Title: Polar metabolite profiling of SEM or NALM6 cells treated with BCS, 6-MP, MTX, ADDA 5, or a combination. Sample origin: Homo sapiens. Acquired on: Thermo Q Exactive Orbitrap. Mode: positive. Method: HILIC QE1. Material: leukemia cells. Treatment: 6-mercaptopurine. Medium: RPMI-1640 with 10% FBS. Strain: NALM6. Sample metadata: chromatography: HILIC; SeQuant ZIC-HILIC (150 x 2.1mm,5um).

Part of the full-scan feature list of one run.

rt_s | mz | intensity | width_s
360 | 438.220 | 4.0e5 | 85
360 | 444.379 | 3.9e5 | 75
360 | 461.358 | 3.0e5 | 80
360 | 370.167 | 3.0e5 | 61
360 | 386.162 | 2.8e5 | 69
360 | 320.078 | 2.3e5 | 16
360 | 408.971 | 2.2e5 | 29
360 | 247.109 | 2.0e5 | 10
360 | 292.113 | 1.9e5 | 18
360 | 412.389 | 1.8e5 | 69
360 | 228.086 | 1.7e5 | 16
360 | 120.030 | 1.3e5 | 14
360 | 116.078 | 1.2e5 | 11
360 | 199.999 | 1.2e5 | 19
360 | 363.139 | 1.1e5 | 10
360 | 525.280 | 1.1e5 | 27
360 | 338.088 | 1.1e5 | 13
360 | 456.916 | 9.5e4 | 21
360 | 270.147 | 9.4e4 | 11
360 | 173.201 | 8.9e4 | 8
360 | 471.269 | 8.3e4 | 8
360 | 154.990 | 8.1e4 | 10
360 | 213.098 | 6.7e4 | 11
361 | 183.061 | 2.1e5 | 18
361 | 125.092 | 1.6e5 | 13
361 | 206.077 | 1.4e5 | 19
361 | 222.055 | 1.3e5 | 19
361 | 120.055 | 8.3e4 | 14
363 | 120.069 | 3.6e5 | 19
363 | 199.001 | 2.6e5 | 21
363 | 141.138 | 1.3e5 | 11
363 | 155.974 | 1.1e5 | 8
365 | 85.028 | 5.4e5 | 29
365 | 120.070 | 5.3e5 | 22
365 | 229.154 | 3.0e5 | 18
365 | 230.186 | 2.9e5 | 10
365 | 383.101 | 2.3e5 | 14
365 | 117.102 | 1.6e5 | 115
366 | 377.118 | 8.8e5 | 16
366 | 347.108 | 8.5e5 | 16
